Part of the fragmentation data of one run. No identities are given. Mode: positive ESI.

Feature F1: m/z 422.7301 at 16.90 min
productMz = [134.1281, 148.1243, 195.0982, 296.1655, 322.2284, 323.2381, 336.2506, 337.2701, 338.2357, 350.2732, 351.2478, 364.2970]
intensity = [503, 1315, 604, 543, 1150, 395, 9999, 3044, 496, 1274, 1043, 396]

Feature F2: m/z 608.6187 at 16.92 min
productMz = [188.9593, 354.3855, 355.0301, 382.1815, 472.2096, 485.1590, 492.3347, 493.4906, 532.3031, 546.7444, 547.3291, 551.1744, 575.3400, 592.8389]
intensity = [2098, 2514, 9999, 2108, 3181, 2280, 5297, 2259, 4704, 2174, 3584, 5151, 2907, 2412]

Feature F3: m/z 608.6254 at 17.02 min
productMz = [268.9439, 284.9894, 352.3405, 354.3773, 355.0358, 551.3240, 552.2379, 563.3849, 588.4648, 589.4237, 590.4249, 591.2788, 592.4145, 606.4381]
intensity = [1968, 1460, 1366, 6406, 9174, 4704, 2468, 1382, 1795, 2846, 4262, 1932, 1349, 9999]

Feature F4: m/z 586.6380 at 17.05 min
productMz = [371.2341, 393.1997, 474.2861, 475.2732, 476.3799, 526.2995, 530.3431, 531.3046, 532.3375, 541.3618, 567.4075, 568.3059, 569.1694, 570.4630]
intensity = [415, 521, 5839, 2905, 408, 477, 9999, 4199, 515, 394, 462, 644, 394, 591]

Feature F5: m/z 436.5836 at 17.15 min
productMz = [134.1163, 148.0799, 195.1035, 310.1940, 322.2174, 336.2721, 337.2675, 350.2667, 351.2674, 364.3000, 365.1862, 390.8676, 391.1727, 418.3961]
intensity = [3244, 1546, 1296, 721, 454, 4917, 2964, 9999, 3757, 1431, 596, 691, 1286, 489]

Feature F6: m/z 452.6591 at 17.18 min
productMz = [159.0768, 238.0770, 239.1601, 240.1222, 244.2446, 310.3822, 312.3609, 316.2513, 325.2388, 326.1617, 327.2681, 407.2975, 434.8824, 435.1748]
intensity = [1056, 1151, 6508, 1326, 3796, 2063, 9999, 1420, 1245, 1512, 1256, 3752, 1404, 1507]

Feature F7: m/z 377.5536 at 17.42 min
productMz = [183.1448, 197.1611, 199.1786, 209.1219, 227.1862, 251.1383, 252.1836, 253.1797, 269.2070, 283.2622, 293.1917, 294.2073, 297.2152, 307.1884]
intensity = [1227, 772, 815, 757, 1103, 4028, 1506, 2707, 1307, 1581, 9999, 2055, 1238, 1669]

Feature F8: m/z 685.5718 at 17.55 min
productMz = [286.9233, 355.0471, 356.0228, 358.9138, 361.0091, 428.4798, 429.0556, 430.0345, 431.0422, 431.9627, 638.3101, 640.2887, 641.2746, 683.3175]
intensity = [421, 2746, 792, 433, 601, 476, 9999, 4602, 3169, 589, 565, 3078, 887, 773]

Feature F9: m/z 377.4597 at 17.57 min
productMz = [159.1407, 171.0172, 183.0913, 199.1427, 250.1845, 251.2005, 253.2359, 279.2398, 283.2236, 293.2066, 297.2616, 307.2707, 321.3196, 335.2839]
intensity = [739, 688, 960, 731, 991, 3610, 1699, 812, 1126, 9999, 1097, 2489, 638, 790]

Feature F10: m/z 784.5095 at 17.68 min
productMz = [487.9907, 600.6165, 726.3420, 727.8973, 738.2655, 748.8660, 761.4124, 763.2736, 765.2727, 766.5004, 767.0431, 767.3925, 781.5132, 782.5285]
intensity = [4979, 4807, 6660, 4522, 5636, 4439, 4883, 4102, 4962, 9999, 5103, 6451, 9531, 5918]

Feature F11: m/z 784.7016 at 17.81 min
productMz = [504.3526, 582.3661, 600.4806, 601.4343, 640.5844, 738.9087, 762.4980, 763.3828, 766.0244, 774.3325, 774.8450, 777.7328, 781.5912, 782.4603]
intensity = [6708, 4555, 4462, 6020, 5136, 5082, 5126, 7548, 7050, 9999, 4650, 6391, 6860, 7758]

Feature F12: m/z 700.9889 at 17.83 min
productMz = [561.4771, 646.6380, 647.6198, 664.6007, 665.5929, 682.6330, 683.5819, 684.6467]
intensity = [969, 374, 316, 1499, 734, 9999, 5000, 805]

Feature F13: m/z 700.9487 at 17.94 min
productMz = [282.2990, 561.4097, 646.6021, 664.6073, 665.6175, 682.6547, 683.5936, 684.5725]
intensity = [346, 721, 376, 1498, 838, 9999, 4575, 765]

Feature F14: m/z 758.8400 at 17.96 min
productMz = [367.2619, 418.2093, 429.1026, 503.0330, 622.5438, 648.6479, 690.1763, 711.7075, 712.6490, 737.4801, 738.6119, 740.4302, 742.3120, 755.0436]
intensity = [4470, 6054, 4548, 4465, 5317, 7084, 5493, 6757, 4548, 8754, 5761, 5683, 9999, 6889]

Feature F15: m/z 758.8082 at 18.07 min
productMz = [298.9279, 428.9606, 658.3932, 659.5697, 660.4247, 710.3639, 711.2123, 712.4397, 713.4879, 718.3951, 738.3030, 739.4650, 747.7588, 750.8649]
intensity = [4770, 7704, 8002, 5576, 9999, 4401, 7529, 5839, 4392, 4438, 8959, 5727, 4187, 8451]

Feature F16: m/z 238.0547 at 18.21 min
productMz = [135.0844, 191.0745, 192.0290, 206.0621, 207.1165, 208.9494, 213.8656, 217.9244, 218.9501, 219.1480, 220.0881, 235.9515]
intensity = [370, 774, 1066, 9999, 711, 307, 346, 2001, 1005, 1106, 762, 2490]

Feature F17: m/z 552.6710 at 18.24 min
productMz = [359.9497, 361.8964, 362.9110, 455.2128, 474.1809, 490.9215, 491.8445, 492.2549, 492.5775, 492.9331, 493.1422, 494.5705, 523.2166, 523.6612]
intensity = [1308, 9999, 1445, 1181, 786, 1124, 1625, 972, 1074, 978, 997, 679, 948, 1262]

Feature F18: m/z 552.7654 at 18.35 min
productMz = [359.9116, 361.8860, 362.9087, 455.2742, 471.6968, 490.4424, 490.8561, 491.3854, 491.8411, 492.3785, 493.2260, 493.4395, 523.3420, 523.7595]
intensity = [809, 9999, 1369, 1080, 993, 876, 1046, 977, 1137, 1172, 1157, 1138, 1169, 1248]

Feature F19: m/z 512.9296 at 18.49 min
productMz = [455.2389, 485.8422, 487.0335, 488.3652, 490.9660, 491.3412, 492.2217, 493.1164, 495.0224, 495.8515, 497.0037, 498.6829, 504.1645, 505.9231]
intensity = [6691, 5348, 5753, 5508, 9168, 6345, 7106, 6840, 9999, 7804, 5005, 6904, 5364, 5250]

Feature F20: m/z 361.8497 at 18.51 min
productMz = [172.0071, 199.8887, 261.9321, 262.9346, 280.3344, 281.3065, 289.8865, 290.8359, 317.8926, 335.8984, 336.9268, 341.1495, 342.2813, 345.1144]
intensity = [1313, 1117, 9999, 1065, 629, 717, 4870, 859, 1394, 787, 1134, 857, 684, 607]

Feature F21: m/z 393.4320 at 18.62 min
productMz = [171.0807, 199.0669, 211.1242, 249.2699, 251.1250, 267.1068, 268.1384, 269.2219, 270.1651, 335.2834, 346.8671, 375.3194, 376.2781, 377.1768]
intensity = [482, 728, 922, 545, 717, 3608, 9999, 2873, 589, 1355, 532, 765, 1637, 512]

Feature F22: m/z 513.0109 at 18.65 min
productMz = [435.1840, 455.2205, 472.7703, 484.7106, 485.8528, 486.4241, 488.7517, 489.8734, 490.8898, 492.2756, 492.7343, 494.9506, 495.7651, 504.7362]
intensity = [4587, 9999, 4255, 4187, 4675, 9330, 3921, 4975, 5766, 4006, 4438, 4868, 5527, 3816]

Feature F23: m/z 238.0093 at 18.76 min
productMz = [118.0850, 177.0950, 181.0531, 191.0023, 192.0097, 201.1841, 206.0242, 207.0390, 216.9585, 217.9390, 219.0207, 219.1715, 220.1607, 235.9016]
intensity = [1092, 568, 865, 526, 879, 575, 9999, 752, 640, 2319, 1498, 438, 442, 2605]

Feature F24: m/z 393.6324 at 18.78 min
productMz = [227.1567, 251.1378, 267.1487, 268.1825, 269.2024, 270.1742, 283.2441, 309.2430, 335.2259, 347.9978, 365.6527, 375.2071, 376.2973, 377.3007]
intensity = [663, 2303, 2391, 9999, 5288, 1175, 755, 832, 2033, 601, 778, 1654, 1932, 948]

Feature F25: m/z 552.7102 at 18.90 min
productMz = [361.9024, 362.8442, 476.7060, 491.2367, 491.9764, 492.3521, 493.1190, 494.0717, 494.7214, 495.3847, 522.9048, 523.1829, 523.6720, 530.9446]
intensity = [9999, 1272, 1100, 2201, 1248, 1467, 1216, 1222, 1754, 1155, 1672, 1175, 1991, 1128]

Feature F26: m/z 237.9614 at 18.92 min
productMz = [117.9832, 119.1455, 184.1633, 190.0717, 191.0392, 192.0236, 201.0532, 206.0404, 206.9914, 208.9937, 213.8546, 217.9212, 219.1322, 235.9565]
intensity = [792, 663, 439, 587, 970, 1440, 792, 9999, 740, 1155, 917, 2580, 4702, 2605]

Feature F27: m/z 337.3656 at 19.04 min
productMz = [115.0669, 143.0809, 144.1111, 189.0098, 190.0315, 205.0611, 206.1123, 221.0723, 231.0255, 249.0618, 250.0640, 267.0398, 268.0780, 291.8646]
intensity = [695, 2398, 385, 5873, 1057, 8871, 1667, 1505, 2450, 3881, 723, 9999, 1110, 416]

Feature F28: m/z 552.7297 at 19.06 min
productMz = [360.0219, 361.8067, 476.6783, 477.0557, 492.0266, 494.0587, 494.3409, 496.5646, 508.3046, 510.9281, 516.2310, 522.3522, 531.9315, 541.9592]
intensity = [2678, 9999, 2636, 2676, 8139, 3403, 5522, 3584, 2678, 4277, 4875, 4370, 2610, 4550]

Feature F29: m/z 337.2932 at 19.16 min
productMz = [115.0789, 143.0748, 189.0376, 190.0099, 205.0669, 206.0650, 221.0618, 231.0419, 231.9351, 249.0473, 250.0525, 267.0310, 268.0365, 293.8239]
intensity = [1158, 1870, 5732, 810, 9999, 1377, 602, 3510, 474, 3071, 684, 8451, 1633, 327]

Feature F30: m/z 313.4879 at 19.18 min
productMz = [102.9905, 123.1204, 147.1779, 151.0677, 159.0840, 221.2115, 239.1592, 240.2158, 257.2377, 278.1782, 288.9869, 296.0493, 297.0242, 301.7253]
intensity = [3025, 2385, 1717, 1479, 1396, 3298, 5502, 2219, 9999, 1781, 1327, 2232, 1855, 2018]

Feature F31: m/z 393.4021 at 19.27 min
productMz = [199.0830, 211.1718, 241.0469, 251.1078, 265.1561, 267.1346, 268.1472, 269.0811, 269.2876, 309.0966, 323.3030, 335.2524, 336.2988, 375.2075]
intensity = [789, 1136, 1142, 1337, 840, 3044, 9999, 2949, 1121, 844, 1048, 1511, 762, 781]

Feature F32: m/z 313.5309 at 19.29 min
productMz = [103.1086, 109.1455, 111.1396, 123.1079, 124.0840, 161.0795, 163.0843, 187.1379, 202.1835, 221.2720, 239.0063, 257.2463, 267.0534, 311.7442]
intensity = [2328, 8564, 2326, 1938, 1041, 1202, 2047, 1553, 1799, 1322, 2256, 9999, 1888, 2805]

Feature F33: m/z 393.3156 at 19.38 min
productMz = [171.9812, 199.0620, 209.1157, 211.1099, 213.0823, 251.2090, 267.1493, 268.1679, 269.2151, 270.0933, 309.1276, 323.1747, 335.1956, 375.2410]
intensity = [427, 1005, 580, 1567, 700, 821, 1384, 9999, 4365, 462, 750, 410, 1443, 973]

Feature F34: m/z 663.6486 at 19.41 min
productMz = [471.7404, 495.2922, 497.5782, 549.2171, 551.2698, 552.2614, 564.6587, 607.2644, 608.3152, 616.5308, 617.8383, 621.7504, 648.3967, 649.4857]
intensity = [552, 2783, 427, 1946, 9828, 2925, 421, 9999, 3945, 650, 472, 1111, 439, 473]

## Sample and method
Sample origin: Fungi
Acquired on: amaZon X
Preparation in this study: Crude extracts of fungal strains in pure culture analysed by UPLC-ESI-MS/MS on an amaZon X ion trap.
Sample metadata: material: crude extract of pure fungal culture; setting: root endosphere isolate; method: UPLC-ESI-MS/MS, amaZon X
Title: Metabolomics-based chemotaxonomy of root endophytic fungi - UPLC-ESI-MS/MS dataset
Keywords: Endophytes, Fungi
Repository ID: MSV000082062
